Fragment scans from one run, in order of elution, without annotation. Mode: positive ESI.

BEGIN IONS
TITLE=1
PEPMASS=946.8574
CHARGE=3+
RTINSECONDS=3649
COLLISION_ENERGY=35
1904.417 17
1911.432 11
1913.621 17
1917.953 81
1932.358 27
1939.295 55
1943.667 10
1953.454 18
1963.920 20
1966.640 12
1974.531 100
1979.170 14
1982.706 52
1986.883 46
1987.573 13
1990.106 12
1996.114 38
1999.757 19
END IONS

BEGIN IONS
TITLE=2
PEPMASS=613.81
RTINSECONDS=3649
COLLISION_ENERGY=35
253.131 52
351.421 28
356.135 59
388.834 41
554.391 100
561.061 25
594.934 22
596.816 24
END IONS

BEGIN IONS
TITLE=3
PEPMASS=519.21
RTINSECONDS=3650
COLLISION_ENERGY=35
261.126 16
357.071 16
404.263 25
437.403 18
445.107 27
465.053 31
472.575 13
476.659 22
482.771 9
483.580 36
487.130 32
491.025 45
501.299 100
END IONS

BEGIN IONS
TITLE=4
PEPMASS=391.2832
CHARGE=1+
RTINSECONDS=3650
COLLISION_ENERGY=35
121.129 9
123.124 10
148.999 37
149.955 29
151.911 8
249.095 11
278.979 8
279.909 28
283.143 8
287.148 11
303.198 12
331.988 22
343.208 100
351.214 9
356.993 31
361.167 10
374.046 29
374.972 23
END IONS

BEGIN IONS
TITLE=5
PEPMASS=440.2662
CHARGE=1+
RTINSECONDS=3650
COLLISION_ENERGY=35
156.961 7
165.050 41
230.884 25
233.979 14
269.235 22
363.059 42
364.301 17
377.090 22
387.282 11
404.402 26
405.822 52
411.879 17
422.121 100
426.173 45
END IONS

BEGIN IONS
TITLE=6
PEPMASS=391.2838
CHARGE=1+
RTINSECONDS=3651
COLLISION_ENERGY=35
113.004 52
141.076 33
148.883 100
150.116 64
168.091 21
205.221 24
221.016 45
255.076 19
261.708 64
266.901 31
278.907 41
280.062 86
342.049 20
347.204 31
351.373 47
357.147 25
374.452 68
375.361 78
END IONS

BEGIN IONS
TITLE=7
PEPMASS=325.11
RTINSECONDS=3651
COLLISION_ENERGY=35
251.294 3
268.164 100
269.191 59
288.722 8
289.356 10
307.229 20
END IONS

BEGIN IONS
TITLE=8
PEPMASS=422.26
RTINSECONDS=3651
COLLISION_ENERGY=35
147.035 33
156.972 23
182.903 21
195.219 20
222.886 23
263.260 19
265.297 39
276.845 28
331.154 19
355.400 75
361.035 26
364.112 24
369.164 51
386.378 88
387.074 65
404.308 100
405.164 29
413.334 48
END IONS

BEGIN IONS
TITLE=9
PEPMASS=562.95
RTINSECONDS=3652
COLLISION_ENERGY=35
393.412 15
473.257 43
487.504 100
513.038 31
519.161 15
540.244 14
543.939 24
545.329 73
END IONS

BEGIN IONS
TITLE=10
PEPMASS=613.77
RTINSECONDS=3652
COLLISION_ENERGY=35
201.168 9
317.290 17
339.103 16
345.791 13
523.298 100
524.682 48
525.818 32
530.260 58
533.975 69
537.894 17
539.632 12
553.658 9
567.231 21
572.644 23
595.113 21
596.216 92
601.803 31
END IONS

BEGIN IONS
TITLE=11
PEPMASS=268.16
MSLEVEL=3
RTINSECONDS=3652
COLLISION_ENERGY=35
211.550 5
212.155 100
END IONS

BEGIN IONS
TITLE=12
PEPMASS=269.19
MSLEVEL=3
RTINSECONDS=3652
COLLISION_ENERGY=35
185.220 3
212.068 28
213.109 100
253.359 10
END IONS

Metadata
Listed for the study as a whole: food metagenome, blank sample
Acquired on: LTQ-FT (Thermo Fisher Scientific)
Sample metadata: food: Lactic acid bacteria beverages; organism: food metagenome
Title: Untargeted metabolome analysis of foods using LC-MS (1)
